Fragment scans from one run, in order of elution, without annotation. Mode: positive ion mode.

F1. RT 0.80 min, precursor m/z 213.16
(213.1594,8%);
(206.7771,5%);
(88.0763,100%);
(64.9996,20%);
(64.9959,11%)

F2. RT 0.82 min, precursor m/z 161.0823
(161.0822,100%);
(135.0661,10%);
(134.0714,22%);
(121.0637,59%);
(120.0558,76%);
(119.0607,12%);
(111.0555,5%);
(108.0557,5%);
(107.0608,6%);
(96.0447,10%);
(95.0607,12%);
(93.0451,52%);
(92.0500,6%);
(80.0375,4%);
(79.0296,20%);
(69.0452,5%);
(68.0501,26%);
(67.0297,9%);
(54.0345,9%)

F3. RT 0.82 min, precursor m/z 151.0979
(151.0977,96%);
(134.0713,9%);
(124.0870,14%);
(111.0794,100%);
(110.0837,9%);
(110.0717,39%);
(109.0766,15%);
(84.0561,5%);
(83.0609,7%);
(69.0453,15%);
(68.0501,10%);
(67.0297,6%)

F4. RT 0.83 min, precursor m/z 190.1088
(190.1080,53%);
(173.0823,21%);
(167.0070,8%);
(163.0978,17%);
(150.0902,31%);
(149.0821,100%);
(148.0868,41%);
(147.0668,8%);
(136.0864,7%);
(134.0706,4%);
(132.0553,4%);
(124.0871,8%);
(122.0716,13%);
(111.0794,9%);
(110.0716,13%);
(109.0763,8%);
(108.0561,19%);
(107.0608,29%);
(95.0605,5%);
(83.0608,4%);
(81.0452,8%);
(80.0500,51%);
(67.0297,22%);
(66.0342,6%);
(63.9121,10%);
(63.9083,8%)

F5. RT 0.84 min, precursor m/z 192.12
(186.9366,5%);
(168.9614,25%);
(150.9508,82%);
(148.9717,5%);
(138.9508,6%);
(135.9271,7%);
(133.0649,5%);
(120.9405,14%);
(79.0215,5%);
(72.9374,5%);
(62.0190,18%);
(61.0112,100%)

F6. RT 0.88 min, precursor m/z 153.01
(150.9511,8%);
(148.9770,27%);
(141.0160,17%);
(139.0004,6%);
(137.9290,5%);
(134.9561,5%);
(130.9665,24%);
(129.9789,5%);
(123.0085,100%);
(122.9409,8%);
(118.0163,11%);
(114.0033,14%);
(111.9686,26%);
(110.0189,5%);
(109.0111,68%);
(101.0137,40%);
(90.9482,7%);
(79.0218,44%);
(72.9377,16%);
(71.9299,20%);
(70.9424,11%);
(63.9983,4%);
(63.0071,16%);
(61.0114,16%)

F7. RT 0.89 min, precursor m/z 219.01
(219.0099,12%);
(200.9986,7%);
(196.9565,10%);
(192.9622,70%);
(178.9460,13%);
(174.9520,9%);
(168.9615,10%);
(159.0066,100%);
(158.9537,4%);
(158.0137,13%);
(157.0109,59%);
(152.9666,21%);
(150.9511,38%);
(140.9960,4%);
(134.9562,60%);
(133.9595,5%);
(63.0071,4%);
(62.0191,6%);
(61.0113,29%)

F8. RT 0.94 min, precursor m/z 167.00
(157.0109,100%);
(152.9303,16%);
(150.9510,8%);
(143.9671,10%);
(142.9669,39%);
(141.0159,16%);
(139.0003,19%);
(134.9198,72%);
(124.9902,4%);
(123.9915,4%);
(120.0809,7%);
(116.9093,13%);
(115.9841,5%);
(114.9865,5%);
(90.9481,10%);
(89.9403,4%);
(88.9530,7%);
(79.0217,38%);
(78.0139,14%);
(72.9376,7%);
(71.9299,8%);
(62.9906,8%);
(62.0192,4%);
(61.0113,28%)

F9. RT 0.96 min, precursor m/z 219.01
(219.0099,13%);
(200.9994,7%);
(192.9620,49%);
(178.9468,6%);
(174.9516,7%);
(168.9617,6%);
(159.0065,100%);
(158.0143,11%);
(157.0110,61%);
(152.9664,11%);
(150.9509,20%);
(140.9961,5%);
(134.9561,29%);
(79.0218,7%);
(63.0070,5%);
(61.0114,23%)

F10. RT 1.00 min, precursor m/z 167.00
(157.0110,100%);
(152.9304,16%);
(150.9508,6%);
(149.0235,6%);
(143.9668,12%);
(142.9669,38%);
(141.0161,17%);
(139.0003,20%);
(134.9198,64%);
(123.0059,4%);
(120.0809,6%);
(116.9094,11%);
(114.9863,5%);
(107.0856,4%);
(102.9482,5%);
(90.9481,9%);
(89.9404,4%);
(88.9531,7%);
(79.0218,30%);
(78.0140,10%);
(72.9376,6%);
(71.9299,6%);
(62.9907,5%);
(62.0190,4%);
(61.0113,28%)

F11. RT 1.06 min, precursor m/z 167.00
(157.0109,100%);
(152.9305,16%);
(150.9508,6%);
(149.0235,5%);
(143.9672,10%);
(142.9669,35%);
(141.0160,14%);
(139.0002,19%);
(134.9198,62%);
(123.0053,5%);
(120.0808,5%);
(116.9093,12%);
(90.9481,7%);
(88.9529,9%);
(79.0217,27%);
(78.0139,8%);
(72.9376,5%);
(71.9299,7%);
(62.9905,5%);
(61.0113,25%)

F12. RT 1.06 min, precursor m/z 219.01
(219.0099,8%);
(200.9988,7%);
(192.9622,36%);
(178.9458,5%);
(174.9518,6%);
(159.0065,100%);
(158.0139,13%);
(157.0109,57%);
(152.9662,10%);
(150.9508,20%);
(139.0003,5%);
(134.9562,26%);
(61.0113,19%)

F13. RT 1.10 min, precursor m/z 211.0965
(211.0963,4%);
(205.9274,8%);
(194.1177,17%);
(187.9165,14%);
(179.0699,7%);
(176.1067,9%);
(152.1069,39%);
(151.0749,7%);
(147.0437,8%);
(138.0628,7%);
(137.0597,100%);
(110.0602,5%);
(98.0603,5%)

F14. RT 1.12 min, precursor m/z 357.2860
(357.2859,46%);
(340.2589,33%);
(339.2758,13%);
(322.2495,14%);
(244.2018,53%);
(228.1791,6%);
(227.1752,100%);
(226.1911,10%);
(209.1648,23%);
(131.1179,32%);
(114.0915,93%);
(113.1076,5%);
(96.0810,15%)

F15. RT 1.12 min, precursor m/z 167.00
(157.0109,100%);
(152.9303,17%);
(150.9510,4%);
(149.0235,9%);
(143.9669,10%);
(142.9669,35%);
(141.0161,15%);
(139.0003,20%);
(134.9198,60%);
(123.0056,6%);
(120.0809,6%);
(116.9094,10%);
(90.9481,8%);
(88.9531,7%);
(79.0217,25%);
(78.0139,8%);
(72.9376,6%);
(71.9299,6%);
(61.0113,26%)

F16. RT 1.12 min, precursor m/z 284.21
(224.9269,100%);
(223.8927,6%);
(196.9318,7%);
(133.0854,13%);
(126.9470,7%);
(89.0602,87%);
(61.0113,10%)

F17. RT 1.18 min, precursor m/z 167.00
(157.0108,100%);
(152.9303,14%);
(149.0229,5%);
(143.9669,8%);
(142.9669,29%);
(141.0158,16%);
(139.0001,20%);
(134.9197,57%);
(120.0808,6%);
(116.9094,12%);
(107.0856,4%);
(90.9482,9%);
(88.9530,8%);
(79.0217,25%);
(78.0140,7%);
(72.9375,5%);
(71.9299,6%);
(61.0113,27%)

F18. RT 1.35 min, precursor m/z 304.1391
(250.1075,10%);
(208.0966,18%);
(185.0998,5%);
(184.0967,100%);
(156.1017,6%);
(142.0862,98%);
(138.0912,4%);
(127.0392,13%);
(114.0915,17%);
(109.0285,16%);
(103.0392,9%);
(97.0650,6%);
(97.0287,47%);
(86.0239,5%);
(85.0288,77%);
(81.0339,6%);
(71.0861,13%);
(69.0705,24%);
(69.0340,11%);
(60.0451,7%);
(57.0340,5%)

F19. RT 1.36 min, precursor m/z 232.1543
(214.1436,28%);
(132.1020,18%);
(115.0951,4%);
(114.0916,100%);
(101.0602,6%);
(96.0812,6%);
(69.0703,4%);
(55.0549,5%)

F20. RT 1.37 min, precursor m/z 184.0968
(184.0968,25%);
(160.9170,5%);
(156.1020,5%);
(138.0913,8%);
(113.9641,6%);
(97.0651,5%);
(86.0241,19%);
(69.0705,100%);
(60.0451,20%)

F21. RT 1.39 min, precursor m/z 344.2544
(327.2261,11%);
(326.2436,15%);
(244.2018,13%);
(228.1592,13%);
(227.1752,33%);
(131.1179,20%);
(114.0916,100%);
(96.0812,6%);
(89.0601,6%)

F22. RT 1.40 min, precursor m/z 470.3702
(470.3698,40%);
(453.3448,24%);
(452.3567,18%);
(435.3356,7%);
(358.2881,4%);
(357.2858,48%);
(340.2587,44%);
(339.2750,9%);
(322.2484,30%);
(244.2017,37%);
(228.1788,7%);
(228.1586,11%);
(227.1753,83%);
(226.1915,17%);
(209.1648,40%);
(131.1178,17%);
(114.0915,100%);
(113.1075,10%);
(96.0811,19%)

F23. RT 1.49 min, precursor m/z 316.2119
(123.1171,20%);
(102.0917,100%);
(81.0703,7%);
(62.0606,7%)

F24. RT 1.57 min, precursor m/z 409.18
(409.1830,100%);
(315.9132,2%);
(140.9052,2%);
(133.0614,2%);
(103.9594,2%);
(83.8767,2%);
(77.0309,2%);
(76.8829,2%);
(55.9204,2%)

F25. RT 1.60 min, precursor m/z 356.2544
(244.2016,5%);
(227.1752,13%);
(208.1331,20%);
(190.1222,5%);
(131.1179,10%);
(114.0915,100%);
(113.0600,10%);
(96.0811,7%);
(85.0652,11%)

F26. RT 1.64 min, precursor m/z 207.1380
(207.1379,22%);
(189.1274,19%);
(165.1274,11%);
(161.1324,25%);
(149.0961,32%);
(147.1168,16%);
(147.0804,7%);
(137.0962,5%);
(133.1012,5%);
(124.0840,5%);
(123.1168,8%);
(123.0806,80%);
(121.1014,16%);
(119.0857,28%);
(107.0858,18%);
(105.0702,9%);
(96.0893,5%);
(95.0859,100%);
(93.0703,7%);
(85.0653,12%);
(69.0341,5%);
(67.0549,16%)

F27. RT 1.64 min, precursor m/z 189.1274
(189.1274,100%);
(174.1039,18%);
(172.1205,3%);
(171.1168,41%);
(161.1325,17%);
(161.0961,6%);
(160.0883,3%);
(159.1169,7%);
(159.0807,2%);
(156.0934,17%);
(147.1168,23%);
(147.0805,15%);
(145.1012,10%);
(144.9470,2%);
(143.0854,4%);
(135.0806,2%);
(133.1013,8%);
(133.0650,2%);
(131.0853,6%);
(121.1013,2%);
(119.0857,20%);
(107.0858,2%);
(105.0702,9%);
(93.0702,2%);
(91.0546,2%);
(81.0702,2%);
(69.0341,7%);
(67.0549,2%);
(55.0549,2%)

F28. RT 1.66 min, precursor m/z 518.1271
(320.0704,8%);
(314.0799,5%);
(293.9863,4%);
(281.0447,8%);
(263.0365,11%);
(262.0651,9%);
(217.9692,5%);
(215.9714,6%);
(209.9642,15%);
(204.9623,9%);
(192.9611,8%);
(191.9537,100%);
(189.1274,5%);
(178.9459,6%);
(175.1113,4%);
(150.9510,6%);
(149.0960,4%)

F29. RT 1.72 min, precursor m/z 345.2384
(327.2278,23%);
(245.1858,18%);
(228.1592,58%);
(227.1756,10%);
(132.1019,16%);
(115.0949,4%);
(114.0915,100%);
(96.0811,8%)

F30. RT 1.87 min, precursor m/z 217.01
(157.0109,100%);
(139.0002,7%);
(115.0950,27%);
(114.0916,28%);
(61.0113,12%)

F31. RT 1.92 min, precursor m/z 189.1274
(189.1272,100%);
(174.1036,9%);
(172.1199,7%);
(171.1167,76%);
(161.1325,6%);
(159.1167,14%);
(156.0932,31%);
(147.1165,30%);
(147.0804,11%);
(145.1010,21%);
(144.9471,21%);
(143.0856,5%);
(133.1011,7%);
(119.0854,15%);
(105.0699,7%);
(79.0218,11%);
(69.0340,5%)

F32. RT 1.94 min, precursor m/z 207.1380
(207.1379,40%);
(189.1274,30%);
(184.9692,22%);
(174.1039,5%);
(171.1171,5%);
(165.1272,14%);
(161.1324,31%);
(151.1481,4%);
(151.0756,7%);
(149.0961,43%);
(147.1168,20%);
(147.0806,10%);
(137.0957,6%);
(133.1013,7%);
(131.0856,5%);
(123.1169,33%);
(123.0806,93%);
(121.1013,21%);
(119.0857,31%);
(109.1014,10%);
(109.0652,5%);
(107.0858,21%);
(105.0702,10%);
(96.0892,4%);
(95.0859,100%);
(93.0703,8%);
(85.0653,14%);
(85.0289,26%);
(83.0498,6%);
(81.0705,5%);
(69.0340,4%);
(67.0548,15%);
(64.8964,5%)

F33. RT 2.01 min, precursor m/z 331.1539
(285.1114,25%);
(272.1056,4%);
(269.0811,4%);
(267.1018,12%);
(256.1048,5%);
(255.1005,33%);
(253.1219,25%);
(253.0850,23%);
(227.1067,58%);
(225.0911,7%);
(223.0752,18%);
(221.0964,20%);
(221.0600,11%);
(207.1018,5%);
(207.0821,4%);
(195.0806,22%);
(193.0643,4%);
(189.0909,28%);
(177.0916,5%);
(174.0673,4%);
(167.0864,5%);
(165.0911,6%);
(163.0753,25%);
(161.0598,15%);
(157.0647,25%);
(151.0754,100%);
(149.0599,17%);
(137.0597,91%);
(135.0807,5%);
(129.0698,11%);
(121.0653,5%);
(119.0494,22%);
(91.0547,17%);
(62.0191,4%);
(61.0113,4%)

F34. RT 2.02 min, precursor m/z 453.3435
(453.3431,55%);
(436.3344,4%);
(435.3331,21%);
(336.2274,19%);
(326.2798,22%);
(228.1591,7%);
(227.1754,8%);
(226.1913,32%);
(211.1517,6%);
(210.1489,88%);
(209.1648,100%);
(182.1538,18%);
(139.0864,10%);
(128.0706,8%);
(127.0870,4%);
(114.0914,8%);
(100.1124,96%);
(83.0859,6%);
(63.9497,14%);
(55.0549,4%)

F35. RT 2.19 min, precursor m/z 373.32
(295.9529,7%);
(294.9548,100%);
(227.1753,5%);
(225.8851,22%);
(114.0915,33%);
(79.0215,4%)

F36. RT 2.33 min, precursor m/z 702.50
(702.4963,100%);
(647.8551,1%);
(383.3065,1%);
(173.2252,1%);
(114.0129,1%);
(63.9065,10%);
(63.9028,7%)

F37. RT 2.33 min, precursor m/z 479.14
(316.0892,5%);
(299.0820,11%);
(298.0790,36%);
(297.0760,16%);
(286.0783,4%);
(262.0432,4%);
(261.0390,7%);
(238.0430,4%);
(237.0391,4%);
(220.0323,7%);
(219.0288,10%);
(197.0338,14%);
(196.0321,65%);
(195.0288,100%);
(179.0229,6%);
(178.0215,27%);
(177.0182,41%);
(166.0219,4%);
(165.0178,7%);
(148.0474,11%);
(147.0440,18%);
(85.0289,9%)

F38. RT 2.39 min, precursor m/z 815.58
(815.5807,100%);
(447.1764,1%);
(407.2856,1%)

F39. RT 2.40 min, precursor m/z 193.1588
(193.1588,100%);
(175.1481,47%);
(165.1640,5%);
(151.1479,14%);
(151.1118,15%);
(149.1325,19%);
(147.1167,6%);
(138.1046,9%);
(137.0960,35%);
(136.1203,4%);
(135.1170,80%);
(133.1013,40%);
(123.1171,14%);
(123.0806,42%);
(121.1014,30%);
(119.0857,46%);
(111.0806,12%);
(109.1015,93%);
(109.0651,21%);
(107.0858,32%);
(105.0704,7%);
(97.1015,4%);
(97.0651,4%);
(95.0860,48%);
(93.0703,13%);
(85.0652,6%);
(83.0861,13%);
(83.0497,35%);
(81.0704,23%);
(71.0496,4%);
(69.0706,17%);
(69.0340,13%);
(67.0549,7%);
(64.0868,13%);
(57.0706,4%);
(55.0549,14%)

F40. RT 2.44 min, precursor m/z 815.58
(815.5792,100%);
(788.2686,1%);
(580.7102,1%);
(454.0322,1%);
(87.9551,1%);
(86.9353,1%);
(64.0741,9%);
(64.0707,2%)

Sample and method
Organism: Euphorbiaceae
MS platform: Q-Exactive Plus
Preparation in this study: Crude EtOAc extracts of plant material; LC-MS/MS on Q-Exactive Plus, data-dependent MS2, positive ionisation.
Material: plant crude extract
Extract: ethyl acetate
Method: Q-Exactive Plus, ddMS2, positive mode
Setting: New Caledonia
Data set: New Caledonian Euphorbiaceae part2
MassIVE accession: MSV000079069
